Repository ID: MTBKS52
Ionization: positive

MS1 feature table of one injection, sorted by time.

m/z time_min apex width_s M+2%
101.012 15.75 1.9e1 5 -
562.499 15.76 5.8e1 18 -
485.311 15.76 4.9e1 4 -
652.609 15.76 3.9e1 4 -
523.476 15.76 2.4e1 5 -
615.533 15.76 2.2e1 11 -
453.762 15.76 1.6e1 6 -
582.562 15.77 5.1e1 9 -
591.526 15.77 4.5e1 7 -
638.611 15.77 4.2e1 8 -
635.591 15.77 3.6e1 11 -
508.456 15.77 3.3e1 9 -
631.559 15.77 2.9e1 7 -
540.514 15.78 6.2e1 13 -
529.344 15.78 3.8e1 5 -
520.454 15.78 3.4e1 11 -
700.626 15.78 2.3e1 12 -
245.881 15.78 1.8e1 3 -
715.616 15.78 1.1e1 4 -
223.987 15.79 3.8e1 9 -
642.543 15.79 3.8e1 4 -
549.478 15.79 3.4e1 8 -
569.541 15.79 3.2e1 5 -
690.631 15.79 2.9e1 9 -
702.631 15.79 2.5e1 11 -
507.228 15.79 2.1e1 6 -
629.548 15.79 1.8e1 3 -
101.509 15.79 1.6e1 4 -
568.547 15.80 6.3e1 6 -
526.493 15.80 4.4e1 14 -
507.441 15.80 2.3e1 4 -
468.418 15.80 1.6e1 5 -
101.014 15.80 1.3e1 4 -
676.629 15.80 3.4e1 5 -
547.472 15.80 1.8e1 6 -
413.241 15.81 2.7e1 5 -
575.496 15.81 2.6e1 7 -
142.993 15.81 2.4e1 10 -
518.434 15.81 2.3e1 5 -
687.617 15.81 2.1e1 8 -
471.297 15.81 1.9e1 5 -
492.436 15.81 1.7e1 4 -
548.477 15.82 5.9e1 17 -
510.471 15.82 4.9e1 12 -
621.580 15.82 3.8e1 8 -
539.509 15.82 3.4e1 6 -
649.612 15.82 3.1e1 4 -
542.531 15.82 2.5e1 5 -
718.669 15.82 1.7e1 7 -
557.547 15.82 1.5e1 4 -
650.620 15.83 4.3e1 4 -
541.509 15.83 2.7e1 4 -
470.437 15.83 1.5e1 3 -
618.551 15.84 5.6e1 5 -
537.479 15.84 2.7e1 7 -
101.513 15.84 2.4e1 16 -
714.636 15.84 1.9e1 4 -
140.965 15.84 1.5e1 3 -
567.525 15.85 5.2e1 6 -
534.463 15.85 5.0e1 15 -
141.001 15.85 4.4e1 6 -
607.562 15.85 4.3e1 10 -
482.444 15.85 2.6e1 18 -
523.474 15.85 2.4e1 5 -
480.423 15.85 2.2e1 3 -
470.447 15.85 1.4e1 4 -
141.988 15.86 3.7e1 5 -
672.597 15.86 3.6e1 9 -
546.477 15.86 3.6e1 7 -
586.491 15.86 3.4e1 5 -
243.879 15.86 3.3e1 6 -
653.618 15.86 1.8e1 4 -
514.514 15.86 1.7e1 4 -
644.571 15.86 4.9e1 4 -
658.583 15.86 3.3e1 7 -
631.546 15.86 2.4e1 4 -
677.630 15.86 2.1e1 4 -
622.587 15.87 6.2e1 14 -
636.600 15.87 6.0e1 13 -
485.322 15.87 5.7e1 9 -
540.510 15.87 5.6e1 5 -
591.529 15.87 3.3e1 6 -
684.594 15.87 3.1e1 12 -
573.464 15.87 2.4e1 6 -
215.122 15.87 1.8e1 5 -
928.177 15.87 1.5e1 5 -
526.503 15.88 5.3e1 8 -
565.519 15.88 4.8e1 23 -
616.548 15.88 4.5e1 8 -
553.521 15.88 4.1e1 7 -
648.596 15.89 5.8e1 15 -
182.966 15.89 5.2e1 3 -
413.258 15.89 3.1e1 7 -
782.499 15.89 2.8e1 5 -
229.141 15.89 2.1e1 5 -
668.560 15.89 1.8e1 2 -
103.962 15.89 1.3e1 4 -
574.500 15.90 5.8e1 19 -
560.481 15.90 4.8e1 11 -
512.484 15.90 4.1e1 10 -
338.334 15.90 3.8e1 4 -
619.561 15.90 3.5e1 7 -
586.500 15.90 3.4e1 4 -
665.640 15.90 1.9e1 8 -
182.191 15.90 1.9e1 9 -
553.515 15.91 4.2e1 6 -
584.474 15.91 1.4e1 4 -
530.436 15.91 1.4e1 7 -
622.578 15.91 6.2e1 8 -
650.612 15.91 5.5e1 5 -
548.489 15.91 5.0e1 4 -
660.603 15.91 4.7e1 21 -
583.565 15.91 3.2e1 5 -
170.099 15.91 1.2e1 5 -
759.526 15.91 1.2e1 4 -
716.157 15.91 1.1e1 8 -
634.587 15.92 5.9e1 38 -
581.551 15.92 5.0e1 11 -
567.534 15.92 4.2e1 5 -
570.451 15.92 2.6e1 5 -
679.647 15.92 2.0e1 7 -
527.509 15.92 1.9e1 4 -
136.022 15.92 1.3e1 3 -
398.286 15.92 1.0e1 5 -
602.533 15.93 6.1e1 3 -
678.638 15.93 2.8e1 6 -
436.345 15.93 2.5e1 2 -
698.612 15.93 1.9e1 3 -
101.014 15.93 1.6e1 6 -
813.454 15.94 6.4e1 7 -
646.576 15.94 5.0e1 8 -
614.523 15.94 4.5e1 4 -
688.622 15.94 3.3e1 4 -
617.533 15.94 3.0e1 6 -
506.429 15.94 2.4e1 8 -
562.492 15.95 6.4e1 4 -
622.589 15.95 6.3e1 6 -
644.580 15.95 4.8e1 14 -
285.293 15.95 4.7e1 4 -
243.883 15.95 3.1e1 6 -
145.961 15.95 2.8e1 6 -
158.964 15.95 2.7e1 14 -
625.600 15.95 2.4e1 4 -
689.639 15.95 1.5e1 4 -
719.666 15.95 1.4e1 6 -
638.616 15.96 5.5e1 9 -
574.490 15.96 5.2e1 6 -
644.568 15.96 4.8e1 24 -
522.470 15.96 4.8e1 13 -
624.604 15.96 4.6e1 7 -
664.615 15.96 4.3e1 4 -
541.516 15.96 2.5e1 5 -
730.654 15.96 2.1e1 4 -
265.954 15.96 1.1e1 3 -
524.478 15.97 4.8e1 5 -
692.658 15.97 3.1e1 4 -
223.988 15.97 3.0e1 3 -
509.453 15.97 1.8e1 3 -
718.661 15.97 1.6e1 5 -
443.302 15.97 1.4e1 4 -
649.590 15.97 3.2e1 9 -
523.465 15.97 2.1e1 5 -
497.466 15.97 2.1e1 4 -
223.980 15.97 1.8e1 4 -
115.971 15.97 1.7e1 9 -
649.370 15.97 1.7e1 3 -
642.554 15.98 3.4e1 13 -
494.445 15.98 2.6e1 8 -
102.133 15.98 1.9e1 9 -
734.671 15.98 1.8e1 5 -
146.985 15.99 3.2e1 13 -
492.424 15.99 1.8e1 5 -
165.994 15.99 1.7e1 6 -
570.451 15.99 1.2e1 3 -
600.380 16.00 6.4e1 3 -
582.553 16.00 6.4e1 8 -
599.381 16.00 5.8e1 3 -
143.965 16.00 5.0e1 8 -
593.543 16.00 4.6e1 4 -
716.651 16.00 1.6e1 3 -
634.595 16.01 6.2e1 7 -
648.596 16.01 5.4e1 6 -
143.962 16.01 5.3e1 8 -
676.618 16.01 5.1e1 6 -
182.967 16.01 4.8e1 4 -
621.581 16.01 3.8e1 4 -
243.878 16.01 2.7e1 11 -
656.575 16.01 2.7e1 5 -
142.987 16.01 2.1e1 3 -
732.671 16.01 1.7e1 5 -
636.607 16.02 6.2e1 10 -
632.571 16.02 6.1e1 8 -
622.577 16.02 6.0e1 4 -
650.623 16.02 5.4e1 4 -
579.536 16.02 5.2e1 6 -
441.287 16.02 4.6e1 4 -
349.262 16.02 4.4e1 4 -
605.545 16.02 4.2e1 4 -
645.580 16.02 2.1e1 2 -
663.623 16.02 2.1e1 4 -
